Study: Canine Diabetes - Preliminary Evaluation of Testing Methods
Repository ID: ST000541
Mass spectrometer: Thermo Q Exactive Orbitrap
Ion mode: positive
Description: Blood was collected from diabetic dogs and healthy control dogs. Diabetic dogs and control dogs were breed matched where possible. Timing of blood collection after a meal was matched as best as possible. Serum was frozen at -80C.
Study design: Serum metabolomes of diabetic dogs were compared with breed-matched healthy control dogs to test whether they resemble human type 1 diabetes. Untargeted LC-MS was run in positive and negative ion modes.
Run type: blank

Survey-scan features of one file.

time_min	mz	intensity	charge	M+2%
0.06	149.0817	8.8e5	-	-
0.06	161.0817	8.2e5	-	-
0.06	128.0564	2.1e6	-	-
0.06	127.0723	1.4e6	-	-
0.06	129.0404	9.5e5	-	-
0.06	126.0772	5.7e5	-	-
0.06	127.0613	5.3e5	-	-
0.06	172.9559	9.4e6	-	-
0.06	434.2287	8.5e6	1	5
0.06	810.5992	4.5e6	1	15
0.06	758.5681	2.8e6	1	-
0.06	174.9528	2.8e6	-	-
0.06	77.9985	2.7e6	-	-
0.06	85.0760	2.6e6	-	-
0.06	144.9818	2.2e6	-	-
0.06	113.0454	2.0e6	-	-
0.06	406.7471	1.8e6	2	-
0.06	784.5832	1.6e6	1	-
0.06	171.9590	1.4e6	-	-
0.06	74.0964	1.2e6	-	-
0.06	760.5815	1.1e6	1	-
0.06	419.7549	1.0e6	2	-
0.06	247.1657	9.4e5	-	-
0.06	146.9799	8.8e5	-	-
0.06	808.5838	8.5e5	1	-
0.06	782.5666	7.4e5	1	-
0.06	786.5966	7.1e5	1	-
0.06	103.0864	6.5e5	-	-
0.06	105.0421	6.3e5	-	-
0.06	836.6144	6.1e5	1	-
0.06	806.5657	5.8e5	-	-
0.06	804.5519	5.1e5	1	-
0.06	122.0710	5.0e5	-	-
0.06	124.0867	5.5e6	-	-
0.06	131.5333	5.4e6	-	-
0.06	112.5194	2.5e6	-	-
0.06	432.7627	2.4e6	2	-
0.06	101.0708	2.4e6	-	-
0.06	132.5310	2.2e6	-	-
0.06	282.9095	8.6e5	1	-
0.06	407.7516	7.4e5	2	-
0.06	242.2835	6.3e5	-	-
0.06	432.2632	5.5e5	-	-
0.06	431.7547	5.0e5	-	-
0.07	111.0199	8.9e7	-	-
0.07	112.0175	3.5e7	-	-
0.07	109.5219	3.3e7	-	-
0.07	98.0136	1.4e7	-	-
0.07	99.5120	1.2e7	-	-
0.07	90.5067	8.3e6	-	-
0.07	89.0082	8.1e6	-	-
0.07	111.5215	7.1e6	-	-
0.07	113.0164	5.1e6	-	-
0.07	181.9877	4.9e6	-	-
0.07	100.5099	3.8e6	-	-
0.07	91.5044	3.4e6	-	-
0.07	186.9804	2.5e6	1	16
0.07	111.5185	2.1e6	-	-
0.07	140.9613	1.6e6	-	-
0.07	114.0162	1.4e6	-	-
0.07	139.9876	1.2e6	-	-
0.07	113.5182	7.4e5	-	-
0.07	226.0112	7.4e5	-	-
0.07	100.0109	7.0e5	-	-
0.07	140.9954	6.8e5	-	-
0.07	100.0137	6.7e5	-	-
0.07	77.5001	5.8e5	-	-
0.07	101.5086	5.6e5	-	-
0.07	132.0353	5.5e5	-	-
0.07	91.0056	5.1e5	-	-
0.07	110.0200	3.8e8	-	-
0.07	98.5120	1.7e8	-	-
0.07	89.5066	9.0e7	-	-
0.07	182.9847	6.4e7	1	11
0.07	102.0337	5.4e7	-	-
0.07	110.5211	3.8e7	-	-
0.07	109.0227	2.4e7	-	-
0.07	141.9582	1.6e7	1	4
0.07	81.5205	1.3e7	-	-
0.07	97.5145	1.2e7	-	-
0.07	154.9898	1.0e7	1	3
0.07	99.0135	1.0e7	-	-
0.07	113.9634	6.6e6	-	-
0.07	167.0124	6.3e6	-	-
0.07	77.9985	6.1e6	-	-
0.07	88.5090	5.5e6	-	-
0.07	102.5353	5.0e6	-	-
0.07	90.0085	4.7e6	-	-
0.07	180.9893	4.1e6	-	-
0.07	122.5469	3.6e6	-	-
0.07	138.9950	2.0e6	-	-
0.07	328.9143	1.9e6	-	-
0.07	117.0277	1.9e6	-	-
0.07	224.0109	1.7e6	-	-
0.07	159.9688	1.6e6	-	-
0.07	94.0450	1.3e6	-	-
0.07	119.0252	1.2e6	-	-
0.07	148.4740	1.1e6	-	-
0.07	287.8878	1.1e6	-	-
0.07	139.9629	9.8e5	-	-
0.07	154.4853	8.5e5	-	-
0.07	130.5330	8.0e5	-	-
0.07	200.9952	7.1e5	-	-
0.07	137.9873	6.3e5	-	-
0.07	168.9874	6.3e5	-	-
0.07	107.5172	6.3e5	-	-
0.07	105.5197	6.0e5	-	-
0.07	153.9928	5.7e5	-	-
0.07	174.9987	5.6e5	-	-
0.07	152.9945	5.1e5	-	-
0.07	197.0003	5.1e5	-	-
0.07	163.9906	5.1e5	-	-
0.07	162.9977	9.1e5	-	-
0.07	130.5214	8.5e5	-	-
0.07	116.5239	6.1e5	-	-
0.07	195.9929	6.1e5	-	-
0.08	171.9925	2.8e6	-	-
0.08	158.9610	2.7e6	1	-
0.08	199.9871	1.3e6	-	-
0.08	130.9661	1.2e6	-	-
0.08	104.1068	5.4e5	-	-
0.13	101.0596	2.6e6	-	-
0.15	115.0752	3.3e6	-	-
0.15	87.0441	1.0e6	-	-
0.15	185.0229	6.5e5	1	-
0.15	94.0054	5.2e5	-	-
0.16	129.0908	1.6e6	-	-
0.16	113.0596	7.6e5	-	-
0.18	74.0601	1.7e6	1	-
0.18	143.1064	9.0e5	-	-
0.18	125.0960	5.6e5	-	-
0.18	111.0803	5.5e5	-	-
0.18	88.0757	5.3e5	1	-
0.20	200.9952	6.7e5	1	-
0.22	108.5363	6.1e5	-	-
0.24	127.0752	5.6e5	-	-
0.25	119.0814	1.3e6	1	-
0.31	97.0284	5.4e5	-	-
0.54	148.0182	1.2e7	1	1
0.54	134.9866	6.7e6	1	1
0.54	106.9919	6.4e6	1	1
0.54	176.0130	5.4e6	1	1
0.54	152.9972	4.5e6	1	2
0.54	138.0340	3.7e6	1	-
0.54	166.0287	1.7e6	-	-
0.54	198.0004	1.3e6	-	-
0.54	174.9846	1.3e6	-	-
0.54	184.9689	1.1e6	-	-
0.54	144.0233	7.2e5	1	-
0.54	179.0603	7.0e5	1	-
0.54	147.0344	5.9e5	-	-
0.55	158.0026	3.0e7	1	1
0.55	120.0235	2.5e7	1	1
0.55	130.0078	1.9e7	1	1
0.55	143.0393	6.5e6	1	-
0.55	125.0024	5.9e6	1	1
0.55	102.0129	4.8e6	1	-
0.55	97.0076	3.8e6	-	-
0.55	161.0497	3.0e6	1	-
0.55	172.0181	1.4e6	1	-
0.55	78.9970	1.4e6	-	-
0.55	134.0027	1.1e6	-	-
0.55	222.9603	1.0e6	1	11
0.55	106.0079	9.0e5	-	-
0.55	207.9847	7.4e5	-	-
0.55	124.0185	9.0e5	-	-
0.57	162.0070	7.3e5	-	-
0.58	125.9861	7.9e6	1	9
0.58	143.9966	4.8e6	1	-
0.58	128.0191	2.8e6	1	14
0.58	151.0349	1.2e6	1	14
0.58	110.0086	1.1e6	1	14
0.58	118.9838	9.3e5	-	-
0.58	105.0032	6.5e5	1	16
0.58	90.5258	1.9e7	-	-
0.58	99.5311	8.3e6	1	3
0.58	79.0179	5.3e6	-	-
0.58	88.0232	4.0e6	-	-
0.58	70.0125	1.6e6	-	-
0.58	81.5206	1.6e6	-	-
0.58	132.0034	1.4e6	1	-
0.58	149.9525	1.3e6	1	54
0.58	82.5371	1.3e6	-	-
0.58	91.0274	1.2e6	-	-
0.58	145.0350	1.2e6	1	6
0.58	167.9630	5.8e5	-	-
0.58	100.0327	5.5e5	-	-
0.58	190.9788	5.3e5	-	-
0.59	122.0191	3.0e6	1	-
0.59	150.0139	2.6e6	1	-
0.59	126.9980	9.5e5	-	-
0.59	99.0032	8.6e5	-	-
0.59	141.9584	7.6e6	-	-
0.59	159.9688	4.4e6	1	-
0.63	140.0680	2.4e6	1	-
0.64	152.9468	6.7e5	-	-
0.64	90.9765	4.2e6	1	-
0.64	226.9508	2.3e6	1	1
0.64	158.9634	2.2e6	-	-
0.64	82.0263	1.2e6	1	-
0.64	220.9340	5.5e5	1	-
0.65	156.0418	1.2e6	1	6
0.68	145.4869	1.1e6	-	-
0.68	136.4818	9.1e5	-	-
0.68	269.9756	8.1e5	-	-
0.69	147.9896	7.4e5	-	-
0.69	118.0861	2.9e6	1	-
0.69	98.5120	6.4e5	-	-
1.21	139.9820	7.7e5	-	-
1.44	129.0517	5.7e5	1	-
3.45	118.9425	1.1e6	-	-
4.69	136.9530	1.1e6	-	-
4.98	84.9596	1.7e6	-	-
5.03	116.9661	5.8e5	-	-
5.05	102.9702	2.9e6	-	-
5.29	120.9807	1.4e6	-	-
5.29	130.9651	9.7e5	-	-
5.35	148.9756	1.4e6	-	-
6.25	102.1275	6.1e5	-	-
6.44	82.5371	6.8e5	-	-
6.47	157.0832	7.8e5	1	-
6.62	194.1171	1.6e6	-	-
6.69	81.5205	4.4e6	-	-
6.77	81.5205	4.7e6	-	-
6.82	135.1013	7.0e5	1	-
6.82	157.0832	6.2e5	1	-
6.82	81.5204	5.2e6	-	-
6.87	81.5204	5.6e6	-	-
6.91	81.5204	5.2e6	-	-
6.92	81.5204	5.3e6	-	-
7.01	178.1222	5.1e5	1	-
7.02	158.9610	1.1e6	-	-
7.03	70.0125	1.3e6	-	-
7.05	81.5204	6.1e6	-	-
7.06	114.0912	9.2e5	1	-
7.09	90.5258	2.2e7	-	-
7.09	81.5204	6.4e6	-	-
7.09	98.5121	4.8e6	-	-
7.11	89.5067	9.6e5	-	-
7.12	91.0273	1.6e6	-	-
7.15	81.5204	6.1e6	-	-
7.18	81.5204	6.1e6	-	-
7.21	81.5204	6.3e6	-	-
7.24	81.5204	6.5e6	-	-
7.26	89.5067	1.0e6	-	-
7.26	173.0298	5.1e5	-	-
7.28	145.0349	1.3e6	-	-
7.32	300.2008	5.1e5	1	-
7.33	150.1274	2.5e6	1	-
7.34	192.1378	6.1e5	1	-
7.35	89.5067	1.0e6	-	-
7.41	92.5222	6.1e5	-	-
7.48	81.5204	7.7e6	1	2
7.48	89.5067	1.1e6	-	-
7.52	344.2269	5.6e5	1	2
7.54	89.5067	1.1e6	-	-
7.56	149.1170	1.7e6	1	-
7.56	89.5067	1.1e6	-	-
7.57	171.0988	2.6e6	1	1
7.58	89.5067	1.1e6	-	-
7.59	79.0178	5.1e5	-	-
7.64	82.0221	5.4e5	-	-
7.66	89.5067	1.3e6	-	-
7.68	79.0178	5.1e5	-	-
7.72	79.0178	5.0e5	-	-
7.72	89.5067	1.2e6	-	-
7.76	89.5067	1.2e6	-	-
7.76	82.0221	5.6e5	-	-
7.79	89.5067	1.2e6	-	-
7.80	158.0961	6.5e5	1	-
7.81	130.1588	1.1e6	1	-
7.87	199.9871	6.7e5	-	-
7.91	89.5067	1.3e6	-	-
7.93	216.1378	9.6e5	1	-
7.94	81.5204	9.0e6	-	-
7.94	82.0221	5.9e5	-	-
7.95	97.9913	5.6e5	-	-
7.97	89.5067	1.2e6	-	-
8.00	82.0221	6.1e5	-	-
8.03	89.5067	1.2e6	-	-
8.10	89.5067	1.2e6	-	-
8.12	89.5067	1.3e6	-	-
8.14	82.0221	6.3e5	-	-
8.16	89.5067	1.3e6	-	-
8.21	89.5067	1.3e6	-	-
8.23	89.5067	1.3e6	-	-
8.26	89.5067	1.3e6	-	-
8.30	82.0221	5.9e5	-	-
8.32	82.0221	6.6e5	-	-
8.33	89.5066	1.3e6	-	-
8.39	89.5066	1.3e6	-	-
8.44	127.1115	9.0e5	1	-
8.44	109.1011	1.9e6	1	-
8.46	89.5066	1.4e6	-	-
8.50	82.0221	6.3e5	-	-
8.51	89.5066	1.4e6	-	-
8.53	89.5066	1.4e6	-	-
8.53	82.0220	6.1e5	-	-
8.56	148.0516	5.9e5	-	-
8.60	89.5067	1.4e6	-	-
8.61	82.0221	6.6e5	-	-
8.66	82.0221	7.0e5	-	-
8.68	167.0828	6.9e6	1	1
8.68	89.5067	1.3e6	-	-
8.68	189.0647	6.6e5	1	-
8.70	89.5067	1.5e6	-	-
8.70	363.2367	6.9e5	1	2
8.72	82.0221	6.7e5	-	-
8.77	180.1590	1.2e6	1	-
8.77	89.5067	1.3e6	-	-
8.77	185.1144	1.0e7	1	1
8.77	163.1325	1.0e7	1	1
8.77	107.0701	1.1e6	-	-
8.78	142.0699	8.1e5	-	-
8.80	89.5066	1.5e6	-	-
8.81	82.0221	7.0e5	-	-
8.86	167.0125	5.7e6	1	1
8.91	89.5067	1.4e6	-	-
8.91	239.0884	1.4e6	1	1
8.94	89.5067	1.3e6	-	-
8.98	139.0177	8.2e5	-	-
9.01	89.5067	1.3e6	-	-
9.02	82.0221	7.1e5	-	-
9.03	89.5067	1.3e6	-	-
9.04	82.0220	6.4e5	-	-
9.07	89.5067	1.4e6	-	-
9.12	89.5067	1.4e6	-	-
9.13	82.0221	6.5e5	-	-
9.16	89.5067	1.4e6	-	-
9.16	82.0220	6.6e5	-	-
9.17	82.0221	6.3e5	-	-
9.19	89.5067	1.3e6	-	-
9.19	82.0221	6.2e5	-	-
9.20	89.5067	1.3e6	-	-
9.22	155.0594	1.5e6	2	-
9.24	89.5067	1.4e6	-	-
9.26	82.0220	6.5e5	-	-
9.26	89.5067	1.4e6	-	-
9.27	89.5067	1.4e6	-	-
9.29	82.0221	6.4e5	-	-
9.30	89.5067	1.3e6	-	-
9.31	183.0778	5.8e5	1	-
9.34	208.1539	9.0e5	-	-
9.34	191.1274	3.4e6	1	2
9.34	101.0599	1.2e6	-	-
9.34	213.1092	3.3e6	1	1
9.34	102.5323	6.9e5	-	-
9.34	131.1065	5.3e5	1	-
9.35	89.5067	1.4e6	-	-
9.36	82.0221	6.2e5	-	-
9.41	82.0221	6.3e5	-	-
9.45	82.0221	6.7e5	-	-
9.47	89.5066	1.4e6	-	-
9.51	89.5066	1.5e6	-	-
9.52	102.5352	5.8e6	-	-
9.53	89.5066	1.5e6	-	-
9.58	89.5066	1.5e6	-	-
9.60	70.0125	9.3e5	-	-
9.60	82.0221	6.7e5	-	-
9.60	89.5066	1.4e6	-	-
9.62	82.0220	6.6e5	-	-
9.64	81.5204	1.1e7	-	-
9.64	89.5066	1.6e6	-	-
9.64	82.0221	6.7e5	-	-
9.69	89.5067	1.4e6	-	-
9.71	82.0220	5.6e5	-	-
9.75	89.5066	1.5e6	-	-
9.76	233.0778	9.6e5	1	-
9.76	82.0221	6.2e5	-	-
9.78	89.5066	1.5e6	-	-
9.81	82.0221	6.5e5	-	-
9.82	89.5066	1.6e6	-	-
9.83	89.5067	1.5e6	-	-
9.94	82.0220	5.9e5	-	-
9.96	82.0221	6.7e5	-	-
9.96	104.0301	1.7e6	-	-
9.96	89.5066	1.6e6	-	-
9.99	89.5066	1.4e6	-	-
10.08	89.5066	1.4e6	-	-
10.09	102.0338	6.8e7	-	-
10.10	208.0389	5.3e5	-	-
10.11	82.0221	6.2e5	-	-
10.14	82.0220	6.6e5	-	-
10.17	82.0221	5.6e5	-	-
10.17	89.5066	1.4e6	-	-
10.21	89.5066	1.3e6	-	-
10.21	82.0221	6.0e5	-	-
10.24	89.5066	1.3e6	-	-
10.30	89.5066	1.4e6	-	-
10.33	89.5066	1.3e6	-	-
10.34	82.0221	6.1e5	-	-
10.35	89.5066	1.3e6	-	-
10.35	90.5067	5.3e5	-	-
10.37	82.0221	5.9e5	-	-
10.39	89.5066	1.4e6	-	-
10.39	103.0314	5.3e5	-	-
10.42	90.5067	5.2e5	-	-
10.43	89.5067	1.2e6	-	-
10.43	109.5215	1.1e6	-	-
10.45	89.5066	1.3e6	-	-
